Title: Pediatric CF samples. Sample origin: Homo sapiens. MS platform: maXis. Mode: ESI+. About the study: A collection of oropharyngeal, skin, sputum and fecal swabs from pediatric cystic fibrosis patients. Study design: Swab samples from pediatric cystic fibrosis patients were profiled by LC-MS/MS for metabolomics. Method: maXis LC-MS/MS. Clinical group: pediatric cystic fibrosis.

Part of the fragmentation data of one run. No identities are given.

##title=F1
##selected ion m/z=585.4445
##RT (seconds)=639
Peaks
79.0571 (7)
101.0653 (8)
115.0747 (17)
117.0937 (14)
149.0581 (13)
176.1326 (11)
299.1615 (16)
301.1413 (8)
303.1840 (7)
313.2004 (9)
329.2094 (9)
331.2065 (10)
351.2212 (11)
354.1894 (11)
389.2500 (15)
397.3409 (11)
398.3512 (11)
409.2663 (13)
411.3625 (100)
412.3674 (23)
438.2834 (7)
447.2946 (37)
467.3111 (7)
496.3297 (8)
505.3331 (18)
519.3992 (10)
563.3722 (23)
564.3589 (8)
$$$$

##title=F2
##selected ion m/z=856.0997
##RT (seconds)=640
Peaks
157.1211 (68)
175.1321 (30)
177.1162 (23)
215.1498 (31)
233.1737 (78)
258.1612 (37)
279.1812 (23)
290.7442 (26)
337.1073 (24)
417.2486 (32)
425.3198 (31)
447.3223 (25)
453.3017 (34)
505.3423 (36)
515.3455 (22)
523.3719 (22)
543.4023 (32)
591.3622 (25)
618.9603 (23)
647.3998 (26)
655.4932 (23)
760.5452 (25)
765.4865 (31)
852.5728 (28)
852.7060 (31)
853.6226 (48)
853.6951 (34)
856.1006 (100)
$$$$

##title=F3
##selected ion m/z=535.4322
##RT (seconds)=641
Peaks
95.0530 (6)
97.0907 (6)
107.0716 (9)
130.0771 (8)
143.0854 (6)
153.0881 (6)
157.0984 (6)
163.0998 (6)
177.1266 (11)
185.1575 (14)
189.0956 (5)
221.1137 (5)
223.1284 (55)
223.1838 (9)
227.2056 (17)
233.0226 (6)
235.1245 (12)
247.2386 (6)
249.1434 (5)
275.1267 (7)
281.2973 (12)
282.2766 (100)
300.3068 (5)
379.2171 (6)
532.4270 (6)
533.3708 (9)
533.4241 (9)
533.4598 (5)
$$$$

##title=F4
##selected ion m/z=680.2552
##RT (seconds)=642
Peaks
109.0988 (2)
111.0832 (3)
113.0623 (4)
117.0930 (3)
145.0916 (2)
147.1134 (3)
149.1378 (2)
169.1002 (2)
183.1035 (4)
193.1202 (4)
199.1492 (3)
199.1670 (3)
209.1125 (3)
217.1295 (3)
227.1265 (2)
233.1714 (3)
337.1024 (46)
338.1077 (11)
357.3252 (2)
365.1353 (100)
366.1380 (15)
367.1576 (3)
380.3163 (3)
517.3793 (3)
676.4594 (2)
677.4918 (10)
677.6849 (3)
678.5090 (4)
$$$$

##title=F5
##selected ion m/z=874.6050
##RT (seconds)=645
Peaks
117.0916 (37)
157.1235 (31)
159.1414 (15)
175.1304 (26)
186.1226 (37)
215.1454 (40)
233.1709 (14)
244.1646 (19)
255.1546 (13)
273.1815 (23)
389.2570 (28)
447.2937 (37)
448.2960 (21)
505.3243 (13)
506.3452 (18)
563.3771 (19)
621.4095 (30)
679.4590 (34)
680.4562 (17)
735.4821 (15)
737.5049 (22)
795.5543 (14)
871.1204 (62)
871.6208 (83)
872.1287 (67)
872.6159 (24)
872.6523 (20)
874.6016 (100)
$$$$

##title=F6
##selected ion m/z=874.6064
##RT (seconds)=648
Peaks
117.0884 (27)
175.1324 (60)
177.1222 (29)
186.1239 (78)
215.1433 (38)
233.1755 (33)
291.2153 (35)
309.2298 (22)
331.2077 (20)
360.2499 (22)
447.3030 (29)
465.3334 (22)
505.3287 (23)
532.4058 (24)
557.4194 (25)
621.4386 (20)
677.4457 (27)
679.4632 (41)
738.4992 (25)
853.5893 (22)
854.6017 (24)
862.6073 (23)
871.1131 (47)
871.6247 (89)
871.7292 (21)
872.1096 (53)
872.6407 (48)
874.6014 (100)
$$$$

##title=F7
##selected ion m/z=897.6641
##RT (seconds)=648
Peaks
99.0836 (27)
101.0984 (28)
117.0909 (60)
157.1214 (72)
159.1398 (35)
175.1331 (100)
186.1234 (31)
206.1387 (21)
215.1432 (45)
233.1744 (64)
244.1658 (24)
262.2038 (24)
291.2181 (39)
309.2253 (24)
349.2560 (31)
407.2960 (27)
447.2885 (31)
473.8551 (24)
505.3392 (39)
621.4211 (39)
622.4142 (27)
679.4577 (27)
795.5422 (36)
853.5866 (22)
854.5844 (22)
894.7256 (52)
895.7103 (29)
897.6598 (77)
$$$$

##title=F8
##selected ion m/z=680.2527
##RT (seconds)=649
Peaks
177.1136 (3)
183.1004 (4)
199.1686 (3)
221.1611 (2)
239.1680 (2)
335.1944 (2)
337.1033 (50)
338.1079 (5)
343.2252 (4)
345.2155 (2)
361.2328 (2)
365.1348 (100)
366.1398 (27)
677.4940 (5)
678.4660 (3)
678.5181 (5)
$$$$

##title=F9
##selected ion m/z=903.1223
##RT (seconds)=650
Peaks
115.0743 (16)
117.0894 (20)
175.1325 (24)
186.1212 (11)
215.1446 (15)
233.1750 (28)
244.1656 (17)
273.1888 (24)
291.2161 (18)
302.2156 (10)
331.2352 (14)
447.2923 (18)
505.3247 (13)
563.3752 (14)
564.3773 (17)
621.4177 (21)
679.4515 (12)
764.5610 (17)
765.5670 (10)
795.5380 (22)
853.5836 (16)
899.1350 (11)
899.6777 (22)
900.1368 (66)
900.6424 (72)
901.1437 (56)
901.6140 (50)
903.1195 (100)
$$$$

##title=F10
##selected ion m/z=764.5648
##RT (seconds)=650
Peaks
99.0096 (5)
117.0904 (5)
124.9942 (4)
135.0790 (3)
163.0711 (4)
184.0713 (5)
202.1017 (3)
244.1690 (3)
307.2641 (10)
308.2713 (8)
337.1024 (8)
422.3880 (4)
426.2345 (3)
437.2301 (3)
480.3069 (4)
483.2648 (4)
491.3961 (4)
501.3893 (4)
545.4178 (4)
583.5175 (3)
596.4753 (3)
630.4719 (3)
631.4244 (5)
710.4434 (3)
760.5349 (3)
761.5723 (5)
762.5598 (4)
764.5613 (100)
$$$$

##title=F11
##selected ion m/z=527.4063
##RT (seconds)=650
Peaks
119.0866 (6)
127.1110 (7)
133.1026 (9)
150.0626 (9)
157.1245 (10)
169.1194 (7)
179.1151 (6)
179.1809 (6)
192.1458 (7)
198.1900 (6)
204.1455 (7)
212.2377 (10)
227.2044 (7)
230.0967 (7)
233.0703 (6)
243.1347 (100)
244.1387 (20)
247.1243 (8)
271.2839 (6)
273.1385 (11)
320.8668 (6)
391.2171 (8)
409.1136 (7)
511.4427 (6)
524.6576 (7)
525.3360 (9)
525.4106 (14)
527.4067 (41)
$$$$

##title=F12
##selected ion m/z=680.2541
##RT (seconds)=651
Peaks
147.1231 (2)
163.0820 (2)
165.0870 (2)
173.1342 (2)
195.1328 (3)
199.1678 (4)
203.1136 (2)
209.1113 (3)
224.1596 (2)
225.1680 (3)
226.9481 (3)
249.1438 (3)
261.0494 (2)
262.1507 (4)
284.1725 (2)
334.2767 (2)
337.1044 (45)
338.1024 (10)
359.2187 (3)
365.1338 (100)
366.1371 (22)
367.1369 (6)
399.2045 (2)
434.3162 (2)
493.2394 (2)
677.4919 (7)
677.5336 (7)
678.4626 (4)
$$$$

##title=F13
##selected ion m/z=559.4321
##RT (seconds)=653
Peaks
113.0580 (2)
261.1440 (21)
262.1527 (2)
275.1595 (100)
276.1617 (18)
277.1661 (2)
301.1711 (4)
303.1961 (5)
411.3537 (2)
559.4282 (10)
$$$$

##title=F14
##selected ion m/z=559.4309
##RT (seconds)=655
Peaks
121.1018 (4)
147.1155 (2)
161.0960 (3)
261.1446 (12)
262.1491 (2)
275.1616 (100)
276.1639 (20)
277.1705 (5)
303.1928 (2)
411.3689 (3)
559.4288 (12)
$$$$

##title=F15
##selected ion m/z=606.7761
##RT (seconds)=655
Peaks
99.0815 (22)
117.0927 (82)
157.1168 (21)
175.1331 (26)
186.1231 (23)
233.1736 (53)
244.1620 (21)
313.1941 (27)
317.1711 (19)
319.1852 (57)
320.1901 (23)
331.2043 (35)
380.2412 (48)
387.2351 (25)
389.2552 (70)
429.2780 (18)
438.2881 (29)
447.2938 (100)
448.3005 (23)
467.3170 (28)
496.3314 (23)
505.3246 (77)
506.3264 (19)
555.3694 (19)
563.3740 (55)
564.3777 (29)
603.4648 (60)
604.4600 (32)
$$$$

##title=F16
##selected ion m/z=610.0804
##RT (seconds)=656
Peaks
117.0919 (25)
175.1332 (54)
186.1232 (25)
233.1726 (65)
244.1674 (21)
255.1590 (25)
291.2164 (29)
313.1954 (25)
331.2084 (45)
371.2321 (30)
380.2431 (40)
389.2461 (83)
390.2534 (20)
409.2686 (58)
429.2864 (31)
438.2866 (34)
447.2916 (85)
448.2890 (25)
467.3062 (24)
467.8162 (23)
496.3312 (20)
496.8343 (31)
505.3311 (100)
506.3341 (29)
563.3793 (59)
607.4608 (39)
608.4788 (34)
610.0802 (75)
$$$$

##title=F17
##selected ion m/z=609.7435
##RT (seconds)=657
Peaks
115.0768 (12)
117.0924 (32)
175.1322 (11)
186.1205 (9)
215.1441 (13)
233.1734 (35)
291.2141 (13)
313.1971 (10)
337.1031 (10)
342.2100 (10)
351.2275 (14)
380.2434 (17)
389.2521 (30)
390.2515 (11)
409.2618 (11)
438.2915 (12)
447.2915 (34)
448.2935 (12)
467.3026 (10)
467.8047 (14)
505.3293 (20)
506.3402 (20)
561.3513 (13)
563.3785 (25)
564.3843 (14)
607.4804 (12)
607.5245 (19)
609.7410 (100)
$$$$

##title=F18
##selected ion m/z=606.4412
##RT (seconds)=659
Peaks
117.0902 (45)
157.1230 (14)
175.1329 (41)
186.1223 (23)
193.1413 (12)
215.1442 (19)
233.1752 (64)
302.2064 (12)
313.1979 (15)
319.1834 (57)
320.1918 (19)
331.2106 (17)
332.2093 (14)
371.2411 (20)
380.2418 (16)
389.2469 (73)
409.7807 (17)
438.2811 (38)
445.2755 (21)
447.2932 (62)
448.3050 (14)
487.3225 (15)
496.8348 (19)
505.3305 (42)
506.3333 (21)
563.3812 (47)
603.4617 (100)
604.4595 (59)
$$$$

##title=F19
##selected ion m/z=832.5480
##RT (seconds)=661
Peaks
115.0768 (10)
183.0995 (6)
251.1227 (6)
279.2421 (7)
291.1629 (7)
311.2973 (8)
334.8252 (7)
336.2734 (6)
337.1047 (10)
365.1333 (12)
365.3198 (7)
400.2640 (7)
487.3753 (8)
517.3762 (9)
549.4446 (9)
550.4285 (9)
562.4495 (10)
571.3292 (8)
635.5752 (9)
652.5829 (14)
762.5695 (6)
764.5609 (100)
765.5665 (38)
767.6107 (6)
829.5615 (17)
829.6561 (8)
830.6019 (8)
830.6494 (7)
$$$$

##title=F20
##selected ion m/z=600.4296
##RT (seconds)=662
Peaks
151.1094 (12)
157.1237 (10)
175.1265 (8)
226.9508 (12)
233.1782 (6)
243.1717 (17)
261.1829 (21)
278.1864 (8)
279.1978 (15)
297.2807 (9)
317.1709 (55)
319.1859 (100)
338.1065 (13)
407.2949 (7)
411.3554 (30)
412.3554 (18)
413.3555 (7)
438.2801 (7)
443.3510 (21)
444.3440 (15)
447.2873 (13)
485.3498 (7)
563.3688 (8)
564.3766 (6)
564.4684 (8)
597.4536 (13)
598.4788 (9)
600.4318 (26)
$$$$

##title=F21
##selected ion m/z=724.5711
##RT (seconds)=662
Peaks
95.0868 (10)
135.1101 (7)
139.0792 (8)
141.1638 (8)
169.1155 (7)
177.1396 (7)
185.1312 (7)
193.0816 (7)
210.1555 (7)
213.1085 (7)
237.1516 (7)
262.2485 (14)
263.1687 (9)
305.2094 (9)
308.2639 (7)
377.2427 (7)
387.2620 (7)
413.2625 (10)
441.2319 (11)
467.2800 (9)
467.3617 (7)
583.5087 (7)
656.4875 (10)
721.5119 (10)
721.5572 (30)
722.5723 (20)
722.6255 (13)
724.5710 (100)
$$$$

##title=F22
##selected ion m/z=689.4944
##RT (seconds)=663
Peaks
97.0655 (8)
99.0775 (7)
119.0832 (8)
145.1010 (9)
147.1216 (8)
195.0967 (12)
211.1509 (7)
236.1242 (8)
241.1531 (7)
275.1701 (7)
291.2127 (7)
307.2611 (13)
337.0996 (9)
391.2124 (10)
401.2239 (7)
402.2266 (10)
403.2465 (25)
405.2621 (31)
405.4448 (7)
406.2597 (10)
473.3383 (9)
485.3562 (7)
518.3974 (12)
648.1017 (9)
685.5623 (7)
686.4957 (8)
687.5080 (28)
689.4970 (100)
$$$$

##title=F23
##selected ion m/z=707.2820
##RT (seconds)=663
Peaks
86.0695 (4)
136.1198 (5)
145.1011 (4)
181.1184 (4)
184.8916 (5)
227.1973 (15)
268.1508 (3)
279.2322 (3)
311.2923 (47)
312.3030 (6)
313.2661 (3)
337.1114 (5)
365.1331 (100)
366.1356 (26)
366.2288 (4)
367.1384 (5)
383.2382 (3)
427.2148 (8)
451.2849 (4)
523.3608 (4)
583.3765 (3)
682.3960 (4)
703.4947 (7)
703.5756 (4)
704.5179 (13)
704.6329 (5)
705.4775 (9)
705.5286 (6)
$$$$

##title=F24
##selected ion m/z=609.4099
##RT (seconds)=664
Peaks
79.0785 (9)
115.0744 (18)
117.0884 (20)
157.1259 (8)
175.1301 (13)
183.1053 (12)
228.8141 (8)
295.1855 (11)
309.1684 (9)
313.1937 (13)
319.1911 (11)
331.2090 (21)
337.0976 (10)
380.2427 (17)
389.2543 (24)
408.2666 (8)
423.3660 (13)
438.2819 (24)
447.2916 (31)
487.3219 (8)
496.8510 (9)
505.3364 (14)
563.3810 (14)
603.4014 (10)
606.4789 (16)
607.4857 (10)
607.5213 (30)
609.4116 (100)
$$$$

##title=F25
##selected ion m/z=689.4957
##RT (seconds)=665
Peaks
115.0800 (8)
121.1026 (8)
149.1293 (6)
195.1369 (8)
202.1620 (5)
228.1704 (6)
231.1690 (7)
251.1252 (5)
255.1607 (6)
291.1938 (7)
303.1917 (6)
307.2591 (12)
374.2386 (7)
387.2674 (6)
401.1972 (6)
403.2364 (8)
405.2202 (10)
405.2606 (30)
452.2813 (5)
517.3842 (18)
538.8239 (6)
547.4295 (6)
686.4988 (10)
686.5593 (8)
687.4188 (6)
687.4796 (19)
687.5173 (24)
689.4962 (100)
$$$$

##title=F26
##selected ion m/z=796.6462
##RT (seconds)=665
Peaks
99.0793 (9)
117.0919 (10)
149.0554 (10)
191.1446 (10)
205.0809 (9)
227.2017 (100)
228.2074 (26)
261.1512 (9)
271.2340 (10)
277.1945 (7)
283.2579 (14)
292.2510 (10)
337.1089 (14)
400.8176 (8)
430.3623 (7)
453.2987 (8)
477.2904 (11)
513.3056 (8)
515.3201 (7)
597.4193 (8)
611.4645 (9)
679.4699 (9)
735.4787 (8)
736.4740 (11)
793.5312 (13)
793.5887 (10)
794.5510 (9)
796.6528 (24)
$$$$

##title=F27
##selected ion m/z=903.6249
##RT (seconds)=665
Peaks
101.0953 (15)
115.0737 (13)
117.0907 (38)
157.1215 (25)
175.1325 (34)
176.1351 (13)
186.1234 (34)
215.1451 (35)
233.1736 (45)
234.1749 (16)
244.1657 (43)
273.1864 (38)
291.2147 (19)
302.2096 (27)
331.2257 (15)
389.2490 (15)
447.2923 (36)
505.3306 (26)
563.3754 (28)
621.4189 (23)
679.4539 (23)
737.5071 (16)
738.5128 (15)
900.1458 (48)
900.6461 (67)
901.1503 (69)
901.6301 (19)
903.6226 (100)
$$$$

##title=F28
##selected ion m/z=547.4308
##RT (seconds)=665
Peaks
89.0483 (5)
114.0903 (8)
135.0747 (5)
137.1235 (6)
161.1327 (6)
165.0528 (5)
167.1040 (5)
199.1647 (5)
219.0981 (5)
223.1379 (6)
227.2128 (5)
231.2039 (5)
233.1155 (14)
235.1297 (100)
236.1305 (13)
250.1418 (5)
261.1512 (17)
283.2130 (7)
337.1038 (14)
343.2189 (5)
373.1668 (5)
432.2217 (5)
432.3188 (7)
477.3494 (5)
527.4922 (4)
544.8757 (6)
545.4216 (43)
547.4332 (47)
$$$$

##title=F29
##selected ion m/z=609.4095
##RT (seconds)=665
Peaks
109.1033 (14)
117.0906 (37)
153.0907 (16)
183.0986 (28)
195.1017 (18)
195.1218 (20)
213.1056 (17)
233.1689 (14)
244.1655 (19)
260.2367 (20)
277.1750 (17)
295.1874 (57)
302.2086 (19)
329.2089 (19)
389.2503 (25)
409.2775 (27)
429.2951 (22)
447.2895 (38)
448.3084 (15)
496.3105 (14)
505.3426 (46)
561.3555 (14)
563.3820 (45)
564.3774 (27)
606.4674 (35)
607.4211 (16)
607.5181 (41)
609.4140 (100)
$$$$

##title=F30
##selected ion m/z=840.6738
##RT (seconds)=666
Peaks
89.0901 (7)
226.9522 (10)
227.1629 (7)
227.2002 (100)
228.2022 (12)
229.2151 (7)
247.2076 (7)
256.0554 (7)
271.2205 (8)
271.2596 (7)
283.2580 (25)
284.2680 (8)
291.2114 (7)
305.1913 (8)
311.2916 (7)
315.2531 (7)
341.2341 (7)
443.3516 (6)
597.4087 (7)
652.5408 (8)
655.4016 (7)
671.4193 (7)
783.5585 (7)
837.5521 (8)
837.6693 (14)
838.5814 (14)
838.6744 (20)
840.6818 (36)
$$$$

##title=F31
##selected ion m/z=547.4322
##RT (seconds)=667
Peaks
111.0776 (6)
119.0463 (4)
131.0881 (4)
137.1308 (6)
152.1145 (5)
164.9215 (5)
223.1340 (5)
233.0772 (11)
233.1140 (14)
235.1291 (100)
236.1383 (17)
260.0545 (6)
261.1410 (13)
263.1577 (5)
283.2602 (17)
289.2064 (7)
290.1595 (6)
337.1023 (23)
339.1014 (4)
361.2966 (6)
366.1369 (5)
372.9368 (5)
471.2232 (4)
492.3176 (5)
529.4233 (5)
545.3443 (6)
545.4095 (19)
547.4266 (35)
$$$$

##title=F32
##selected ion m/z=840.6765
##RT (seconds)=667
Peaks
90.0672 (9)
113.1326 (10)
133.0845 (16)
139.1151 (8)
159.1213 (8)
186.1223 (8)
215.1389 (10)
227.1967 (100)
228.2032 (16)
229.1426 (8)
247.1770 (9)
283.2605 (24)
292.2033 (8)
313.2142 (7)
317.2411 (8)
352.2480 (8)
361.2067 (8)
365.1480 (8)
486.3334 (8)
496.4088 (8)
533.4264 (8)
701.5215 (8)
752.4825 (8)
757.5483 (8)
773.6139 (8)
791.5958 (8)
838.5860 (15)
840.6676 (58)
$$$$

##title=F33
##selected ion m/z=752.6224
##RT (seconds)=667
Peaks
127.0753 (3)
135.1200 (4)
145.1003 (4)
155.1089 (5)
226.9567 (7)
227.1275 (3)
227.2009 (100)
228.2025 (14)
231.0940 (4)
247.0753 (4)
267.1492 (3)
271.2231 (3)
284.8122 (4)
295.1514 (3)
311.2935 (10)
312.1775 (4)
334.1949 (3)
339.1984 (3)
353.2383 (3)
383.3766 (4)
395.1950 (3)
411.3576 (3)
412.3608 (3)
438.2984 (3)
444.3771 (3)
546.4166 (3)
708.5398 (3)
749.5346 (6)
$$$$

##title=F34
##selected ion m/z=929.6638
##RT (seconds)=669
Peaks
115.0722 (18)
117.0886 (53)
159.1386 (23)
175.1336 (66)
206.1367 (18)
215.1428 (32)
227.2030 (12)
233.1760 (32)
291.2132 (17)
293.2064 (16)
302.2086 (15)
349.2599 (18)
367.2653 (16)
447.2966 (16)
523.3843 (17)
585.4511 (30)
586.4453 (25)
589.4387 (12)
621.4111 (16)
661.4318 (13)
679.4650 (13)
737.5057 (15)
790.5786 (15)
853.5982 (14)
926.6981 (43)
927.1782 (20)
927.6587 (23)
929.6622 (100)
$$$$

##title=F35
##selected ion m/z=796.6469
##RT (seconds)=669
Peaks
87.0903 (3)
117.0917 (3)
123.1180 (4)
125.1305 (3)
133.0880 (4)
158.9605 (4)
188.1565 (3)
189.1653 (3)
203.0477 (3)
216.9313 (3)
227.1994 (100)
228.2023 (14)
234.1964 (3)
239.1269 (4)
271.2260 (3)
283.2637 (6)
284.2662 (5)
311.2938 (6)
346.1960 (3)
380.2417 (3)
429.3531 (3)
481.3685 (3)
545.3460 (3)
597.4202 (3)
625.4750 (3)
793.5915 (4)
794.6098 (7)
796.6489 (20)
$$$$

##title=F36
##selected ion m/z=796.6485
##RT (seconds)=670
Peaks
87.0441 (9)
95.0485 (4)
134.0934 (4)
165.0906 (4)
166.1267 (5)
177.1085 (5)
207.0999 (6)
227.1983 (100)
228.2038 (23)
271.2327 (5)
275.1694 (5)
283.2629 (9)
291.2312 (5)
311.2925 (6)
315.2924 (5)
337.0970 (6)
351.1230 (4)
395.2920 (4)
467.3064 (5)
487.3367 (4)
510.3829 (4)
513.3557 (4)
737.5007 (4)
792.5767 (5)
793.6026 (4)
794.5716 (4)
794.6183 (4)
796.6434 (22)
$$$$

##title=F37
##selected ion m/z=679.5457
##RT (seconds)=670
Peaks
137.1331 (2)
227.2006 (3)
308.2665 (3)
337.1034 (46)
338.1045 (10)
339.0973 (2)
365.1348 (100)
366.1387 (13)
367.1355 (3)
392.2494 (2)
397.2704 (3)
399.2055 (2)
676.5071 (2)
677.5239 (9)
679.5468 (35)
$$$$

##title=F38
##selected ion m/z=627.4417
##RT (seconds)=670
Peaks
115.0758 (48)
157.1253 (35)
175.1314 (29)
179.1327 (23)
185.1113 (30)
214.1345 (65)
233.1727 (69)
255.1550 (32)
277.1756 (43)
277.2173 (25)
319.1933 (26)
322.2102 (27)
323.2607 (35)
331.2106 (29)
345.1965 (28)
350.2186 (22)
387.2347 (26)
389.2462 (28)
445.2729 (27)
448.2993 (33)
503.3180 (31)
505.3395 (63)
561.3611 (22)
563.3751 (31)
619.4009 (47)
621.4163 (29)
624.4700 (67)
625.4742 (100)
$$$$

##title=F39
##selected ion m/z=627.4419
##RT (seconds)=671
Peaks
105.0718 (29)
115.0769 (42)
117.0907 (100)
155.1398 (32)
175.1306 (61)
233.1701 (36)
244.1582 (42)
255.1521 (38)
291.2157 (64)
295.1862 (31)
307.2627 (51)
309.2699 (34)
314.2020 (31)
323.2565 (54)
331.2223 (30)
345.2061 (37)
369.2567 (30)
371.2512 (34)
380.2409 (35)
389.2463 (83)
438.2850 (36)
445.2664 (36)
447.2954 (87)
505.3361 (78)
563.3667 (71)
564.3903 (29)
621.4167 (40)
625.4561 (50)
$$$$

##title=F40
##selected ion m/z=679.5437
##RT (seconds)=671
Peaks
243.0976 (2)
337.1040 (50)
338.1045 (7)
339.1124 (3)
365.1339 (100)
366.1375 (16)
367.1475 (5)
391.2601 (3)
399.2148 (2)
401.2367 (2)
527.4086 (2)
537.4877 (2)
676.5233 (6)
677.4423 (2)
677.5264 (16)
679.5439 (40)
$$$$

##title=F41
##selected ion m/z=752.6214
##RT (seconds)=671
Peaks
107.0860 (4)
121.0994 (4)
125.0555 (3)
125.0968 (3)
172.1288 (3)
183.2112 (5)
227.1986 (100)
228.2016 (16)
249.1077 (4)
257.1811 (3)
279.1946 (3)
291.1748 (3)
311.2909 (10)
313.2967 (4)
338.2300 (3)
377.2121 (3)
395.2535 (4)
409.3568 (3)
411.3631 (4)
447.3240 (3)
469.2177 (3)
469.2752 (5)
471.2860 (3)
748.5757 (3)
749.4942 (3)
749.5579 (9)
750.5328 (4)
752.6162 (6)
$$$$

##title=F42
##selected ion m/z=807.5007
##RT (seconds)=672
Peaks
307.2633 (4)
323.2521 (3)
337.1033 (49)
338.1045 (8)
381.2600 (9)
493.3850 (100)
494.3857 (32)
495.3962 (7)
$$$$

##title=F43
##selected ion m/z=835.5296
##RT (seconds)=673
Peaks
115.0779 (2)
309.2729 (3)
311.3009 (3)
365.1339 (85)
366.1378 (18)
381.2592 (4)
493.3838 (100)
494.3886 (21)
495.3922 (6)
549.4273 (2)
764.5500 (3)
831.5804 (3)
833.6699 (2)
$$$$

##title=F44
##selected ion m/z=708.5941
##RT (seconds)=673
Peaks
95.0887 (8)
133.0812 (4)
151.1134 (6)
158.1045 (5)
163.1105 (4)
171.1103 (4)
184.0732 (4)
187.1527 (5)
205.1244 (4)
212.1532 (4)
227.0869 (4)
227.1996 (83)
228.2011 (16)
239.1463 (5)
239.2155 (4)
265.2428 (4)
311.2894 (10)
312.2958 (17)
337.1021 (14)
365.1338 (100)
366.1401 (45)
367.1472 (4)
398.3898 (4)
399.2094 (4)
411.3756 (4)
453.2910 (4)
705.5323 (6)
706.5380 (5)
$$$$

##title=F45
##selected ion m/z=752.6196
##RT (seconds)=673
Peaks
105.0713 (3)
141.1194 (3)
145.1000 (5)
147.1178 (3)
176.1260 (4)
177.1156 (4)
203.1050 (4)
227.1997 (100)
228.2051 (10)
247.2014 (3)
251.1673 (3)
256.2406 (4)
271.2705 (4)
283.2598 (9)
310.1944 (4)
311.2941 (5)
395.3228 (3)
409.2954 (4)
411.3604 (5)
469.2617 (3)
470.2971 (6)
498.3580 (6)
615.4473 (5)
735.6008 (5)
748.5690 (14)
749.5678 (19)
750.5855 (10)
752.6188 (18)
$$$$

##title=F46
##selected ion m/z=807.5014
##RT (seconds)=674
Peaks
337.1025 (39)
338.1071 (7)
381.2578 (5)
493.3843 (100)
494.3868 (28)
495.3895 (6)
$$$$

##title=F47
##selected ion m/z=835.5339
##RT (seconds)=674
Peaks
195.1258 (2)
233.1764 (2)
309.2736 (2)
365.1354 (81)
366.1374 (18)
367.1428 (3)
381.2616 (3)
493.3858 (100)
494.3883 (31)
495.3911 (4)
833.5773 (3)
833.6134 (3)
833.6901 (2)
$$$$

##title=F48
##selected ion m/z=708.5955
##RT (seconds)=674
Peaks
117.0900 (3)
123.1138 (3)
127.1530 (3)
133.0761 (3)
155.1087 (3)
162.9956 (3)
203.0795 (3)
226.9525 (3)
227.2010 (100)
228.2024 (18)
310.2263 (3)
311.2905 (19)
312.2932 (9)
341.2234 (3)
345.2446 (4)
356.9970 (3)
365.1360 (78)
366.1397 (26)
387.2552 (3)
401.2437 (3)
412.3729 (3)
525.3453 (3)
551.3768 (3)
573.5867 (3)
644.5279 (3)
705.5436 (6)
706.1393 (3)
708.5930 (8)
$$$$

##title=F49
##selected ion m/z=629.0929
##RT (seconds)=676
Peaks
117.0899 (56)
175.1310 (24)
186.1209 (22)
215.1443 (25)
233.1712 (33)
244.1627 (26)
255.1565 (13)
273.1844 (26)
302.2072 (12)
307.2619 (18)
380.2443 (13)
389.2483 (44)
390.2552 (15)
409.2667 (23)
429.2815 (16)
438.2909 (16)
438.7876 (17)
447.2898 (65)
467.3024 (18)
496.3319 (17)
496.8262 (21)
505.3323 (61)
563.3758 (42)
564.3828 (24)
621.4162 (48)
625.5043 (13)
627.4594 (25)
629.0876 (100)
$$$$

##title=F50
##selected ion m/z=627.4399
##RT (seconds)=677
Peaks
115.0766 (22)
117.0921 (44)
157.1018 (27)
157.1197 (28)
173.1165 (19)
175.1326 (70)
186.1216 (23)
215.1433 (25)
233.1749 (58)
273.1881 (23)
291.2146 (31)
313.2010 (20)
331.2111 (25)
371.2395 (32)
380.2429 (23)
387.2404 (20)
389.2498 (61)
409.2715 (19)
447.2895 (100)
467.3022 (21)
503.3215 (22)
505.3335 (58)
561.3666 (19)
563.3703 (67)
564.3736 (21)
621.4180 (63)
622.4160 (26)
625.5039 (31)
$$$$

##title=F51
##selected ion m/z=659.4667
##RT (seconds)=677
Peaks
131.0752 (3)
161.0943 (3)
183.1028 (3)
195.1340 (4)
215.1511 (4)
227.1979 (6)
241.1026 (3)
249.1037 (9)
282.2729 (5)
311.2925 (17)
312.2924 (12)
317.1705 (3)
317.2000 (4)
333.1638 (7)
343.2159 (3)
345.2009 (9)
346.2196 (3)
375.2404 (3)
386.2038 (5)
390.2457 (3)
403.2399 (10)
451.3471 (4)
474.7813 (3)
515.8522 (3)
619.4126 (4)
656.4353 (4)
657.4941 (16)
659.4606 (100)
$$$$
